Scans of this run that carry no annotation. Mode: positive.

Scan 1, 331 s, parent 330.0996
# HIGH
130.063
# MID
110.071	131.065	158.060	328.106
# LOW
123.080	128.051	159.062	284.119	296.117	312.129

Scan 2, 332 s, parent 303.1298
# HIGH
285.123	303.134
# MID
123.074	130.071	144.083	284.168	286.121	301.134
# LOW
97.023	109.074	115.077	116.051	120.081	131.063	132.063	133.068	134.052	155.085	178.165	260.095	277.102	287.114	288.104

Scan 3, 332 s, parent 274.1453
# HIGH
97.078	103.056	104.054	105.074	129.052	130.061	144.068	272.159
# MID
102.044	105.953	107.090	109.095	110.059	111.047	112.073	117.072	121.059	123.054	123.124	124.073	127.096	138.105	143.126	145.094	228.832	255.075	256.106	257.116	258.118	267.179	270.778	272.008	272.277
# LOW
131.060

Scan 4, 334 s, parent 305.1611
# HIGH
123.079	285.124	286.125	303.134
# MID
98.017	99.033	107.059	111.050	120.068	129.075	130.063	133.058	145.059	146.081	154.064	167.076	172.035	263.127	271.104	275.164	287.127	288.140	289.087	289.157	299.949
# LOW
94.062	113.907	115.056	124.079	159.049	225.751	260.119	262.085	267.115	269.728

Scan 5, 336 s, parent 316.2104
# HIGH
102.089	316.210
# LOW
103.091	123.114	130.061

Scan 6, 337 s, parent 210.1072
# HIGH
105.042	115.057
# MID
106.052	108.061	113.034	126.096	132.056	139.971	140.048	142.066	150.069	169.070	210.105
# LOW
91.050	93.059	104.043	109.019	114.985	118.036	122.091	124.030	129.058	134.054	152.986	160.053	208.088

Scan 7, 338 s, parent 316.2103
# HIGH
102.089	316.211
# LOW
103.091	115.041	123.116

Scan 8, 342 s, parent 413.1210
# HIGH
265.086	266.095
# MID
117.058	267.095	411.178	413.126
# LOW
95.057	208.085	256.107	268.111

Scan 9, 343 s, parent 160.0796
# HIGH
89.030	91.050	102.039	103.049	130.066	131.062	145.074	160.077
# MID
104.060	107.069	116.067	117.066	118.062	119.052	129.046	144.034

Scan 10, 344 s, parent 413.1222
# HIGH
265.082	266.088
# MID
117.058	267.088

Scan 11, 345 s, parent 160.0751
# HIGH
90.045	103.049	115.054	117.084	118.061	130.058	131.065
# MID
89.030	91.055	94.046	102.047	104.048	104.850	108.960	120.038	121.044	128.055	157.832	158.062	160.071
# LOW
115.135

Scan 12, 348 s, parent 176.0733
# HIGH
103.052	130.064
# MID
102.044	131.066
# LOW
104.052	128.046	158.062

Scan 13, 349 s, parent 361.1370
# HIGH
361.138
# MID
130.065	154.062	359.120
# LOW
105.037	106.067	107.041	108.062	110.058	121.083	122.069	123.074	131.072	142.066	143.078	181.083	249.112	268.090	274.080	277.100	284.179	286.119	299.116	300.150	316.106	328.081	330.125	332.137	333.082	334.053	334.164	341.116	342.082	343.103	344.089	345.139

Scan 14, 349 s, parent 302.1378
# HIGH
130.063	284.119	285.123	302.137
# MID
115.053	286.136
# LOW
103.046	131.062	143.070	268.109

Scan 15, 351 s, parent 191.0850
# HIGH
91.049	104.049	117.060	128.047	129.048	146.061
# MID
92.049	101.035	102.034	103.050	105.053	115.052	116.055	118.068	130.044	132.046	145.073	147.062	172.077
# LOW
89.034	106.058	108.068	119.062	120.046	123.086	131.062	137.018	142.071	143.071	162.053	173.078	174.098

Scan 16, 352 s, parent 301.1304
# HIGH
130.064	284.108	285.119
# MID
103.055	107.084	115.056	131.068	144.074
# LOW
95.042	108.078	111.059	116.053	142.071	143.069	261.113	282.113	283.119

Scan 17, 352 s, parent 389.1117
# HIGH
102.084	121.046	129.063	130.061	145.060	160.114	196.074	256.076	288.134	301.139	308.112	343.097	344.118	355.245	356.133	371.202	372.189	373.197	387.156
# MID
96.063	99.040	101.055	105.036	119.069	132.050	143.068	257.120	297.065	305.136	310.129	311.091	314.150	326.143	346.028	355.096	370.184

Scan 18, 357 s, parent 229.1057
# HIGH
115.053	130.064	154.067	155.071	182.084
# MID
103.052	116.056	121.075	122.074	128.053	129.059	131.063	140.054	149.110	158.064	181.077	211.087
# LOW
91.049	102.047	106.063	107.058	108.068	109.073	117.054	133.066	134.086	135.088	136.088	137.104	139.058	141.058	143.074	147.089	148.097	156.091	212.093

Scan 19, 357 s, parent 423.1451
# HIGH
266.090
# MID
130.064	265.089
# LOW
264.083	278.111	389.118

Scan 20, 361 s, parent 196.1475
# HIGH
98.057	124.110
# MID
97.042	99.053	100.074	109.084	122.071	125.072	127.084	135.090	169.138
# LOW
107.056	113.061	123.074	133.073	136.096	138.069	141.146	149.107	154.067

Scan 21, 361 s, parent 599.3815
# HIGH
599.389
# MID
102.088	115.036	284.088	298.200	301.126
# LOW
99.025	181.089	269.133	277.042	283.172	293.994	295.123	299.143	306.098	319.106	324.250	328.197	331.159	334.075	338.198	340.099	345.407	361.179	364.179	365.158	371.068	373.947	376.141	377.130	403.139	464.245	481.001	491.036	500.103	570.265

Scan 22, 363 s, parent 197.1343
# HIGH
98.055	122.072	124.109
# MID
97.042	99.067	100.072	107.057	109.082	112.022	121.073	135.088	137.095	141.141	153.063	154.074	169.138
# LOW
94.055	103.051	108.053	110.091	112.106	116.046	123.080	125.061	125.116	131.079	142.152	155.084

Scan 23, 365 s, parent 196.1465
# HIGH
98.055	122.073	124.110
# MID
97.036	100.073	107.058	112.029	115.053	116.047	125.067	130.061	133.074	135.091	136.096	137.105	141.134	147.089	178.089
# LOW
94.065	97.088	108.063	109.081	110.060	114.043	117.052	121.070	123.066	125.137	138.072	140.045	141.051	153.066	154.109	155.061	169.131	179.121

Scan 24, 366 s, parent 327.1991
# HIGH
109.065	119.073	130.061	131.063	144.085	265.098	279.069	280.117	283.149	308.106	309.141	310.111	311.147	325.130
# MID
105.069	108.069	110.055	111.002	124.085	125.103	126.037	128.066	134.062	157.080	158.060	159.073	243.118	268.150	281.047	282.135	285.091	286.196	290.097	290.192	296.085	297.097

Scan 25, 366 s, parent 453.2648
# HIGH
94.058	113.074	120.029	124.104	130.061	131.103	227.140	249.101	252.107	277.139	294.087	295.110	296.139	301.114	306.125	320.128	344.076	406.217	433.173	434.020	435.155	451.192
# MID
86.055	96.039	105.068	137.108	284.110	318.010	320.044	324.095	360.068	368.146	379.181	394.045	415.072	451.697

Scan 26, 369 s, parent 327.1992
# HIGH
110.091	122.069	130.062	133.091	258.100	283.122	291.105	309.145	310.120	311.133	325.138
# MID
89.054	95.060	108.045	116.060	120.069	121.058	123.055	124.079	142.070	145.070	146.067	147.084	153.063	154.065	158.070	159.068	266.123	277.089	284.131	293.086	297.079	300.131	312.034	324.870	325.254

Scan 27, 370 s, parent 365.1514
# HIGH
365.155
# MID
130.064	363.127
# LOW
112.074	118.061	120.074	121.066	122.082	123.080	137.105	145.084	159.067	255.143	257.159	264.086	267.079	271.070	272.086	274.122	276.059	283.211	286.199	290.076	291.280	292.107	295.095	306.134	308.183	320.192	322.177	327.060	332.089	345.085	346.131	348.115	349.161

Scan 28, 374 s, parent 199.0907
# HIGH
127.053	128.049	154.065	155.061	181.077
# MID
103.051	117.056	126.044	129.046	130.059	145.064	146.060	153.057	156.063	182.079
# LOW
101.037	115.052	119.045	140.050	179.061

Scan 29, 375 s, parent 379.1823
# HIGH
147.092	247.141	379.182
# MID
101.058	111.084	119.048	122.072	123.072	136.050	149.074	159.067	247.237	249.135	260.088	270.167	275.081	306.782	335.150	363.135	363.304	377.167
# LOW
130.061	146.075	170.069	265.086	270.067	281.100	286.159	287.068	306.097	319.119	320.146	335.028	341.200	346.245	361.125

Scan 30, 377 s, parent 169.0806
# HIGH
115.053
# MID
116.054	169.077
# LOW
89.034	114.045	140.050	141.056

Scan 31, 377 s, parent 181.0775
# HIGH
121.063
# MID
91.050	103.050	122.068
# LOW
93.065	102.046	115.051

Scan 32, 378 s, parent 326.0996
# HIGH
326.104
# MID
103.062	104.046	110.056	120.045	122.103	123.097	130.062	147.065	263.071	264.087	281.087	282.089	283.109	306.145	309.085	309.998	310.091	324.142
# LOW
129.059	146.904	158.067	203.924	275.001	282.994	288.079	308.964	311.144

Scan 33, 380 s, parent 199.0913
# HIGH
127.052	128.049	154.065	155.061	181.078
# MID
103.051	126.045	129.048	130.062	145.066	146.060	153.057	156.067	179.061	182.080
# LOW
115.049	117.058	119.047	140.047	141.050	199.092

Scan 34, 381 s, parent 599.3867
# HIGH
599.386
# MID
102.088
# LOW
99.043	101.045	108.072	113.105	115.037	123.115	159.060	190.880	266.124	267.092	282.081	294.101	299.125	300.091	302.195	303.207	305.203	313.090	324.107	325.210	371.118	372.156	376.194	385.255	401.080	416.237	432.193	461.159	463.129	484.326	491.923	520.160	575.092	579.299

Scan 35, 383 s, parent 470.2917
# HIGH
130.063
# MID
86.049	114.053	114.129	125.114	132.080	136.111	169.075	181.130	227.139	273.094	436.150
# LOW
111.092	113.072	131.060	141.055	153.188	173.092	251.229	300.098	306.186	321.113	338.095	452.244	468.200

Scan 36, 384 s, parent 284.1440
# HIGH
267.112
# MID
249.096	266.128	268.109	269.113
# LOW
97.075	115.050	118.119	142.031	167.058	169.084	206.081	246.098	257.088	267.253

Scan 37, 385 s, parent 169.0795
# HIGH
115.053
# MID
116.055	169.077
# LOW
89.034	114.044	140.048	141.056

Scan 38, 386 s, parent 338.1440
# HIGH
108.041	120.047	164.087
# MID
96.054	102.088	117.083	121.045	133.075	134.885	142.063	158.062	265.081	266.056	275.110	277.056	277.188	280.217	305.121	307.092	310.797	326.843	336.136
# LOW
305.328	305.845

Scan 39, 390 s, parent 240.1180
# HIGH
127.052	154.066	155.064	181.077
# MID
103.047	115.051	128.049	145.072	146.060	153.056
# LOW
126.039	129.049	169.075	182.080

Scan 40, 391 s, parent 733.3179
# HIGH
506.178	507.183
# MID
283.081	299.058	300.079	364.079	367.108	420.143	463.117	508.186	509.195	524.171	526.199	546.237	548.206	549.205
# LOW
111.050	263.051	285.079	321.143	322.106	332.126	348.083	353.125	380.078	391.657	419.136	435.112	444.117	482.130	505.285	505.915	530.098	543.213	651.293	687.669

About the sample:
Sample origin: Bacteria (unidentified marine isolate)
Acquired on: micrOTOF-Q II
Sample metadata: material: bacterial culture extract; medium: A1 liquid medium; insecticidal activity class: C; extract: ethyl acetate; method: C18 reverse phase, ESI positive, micrOTOF-Q II
Dataset: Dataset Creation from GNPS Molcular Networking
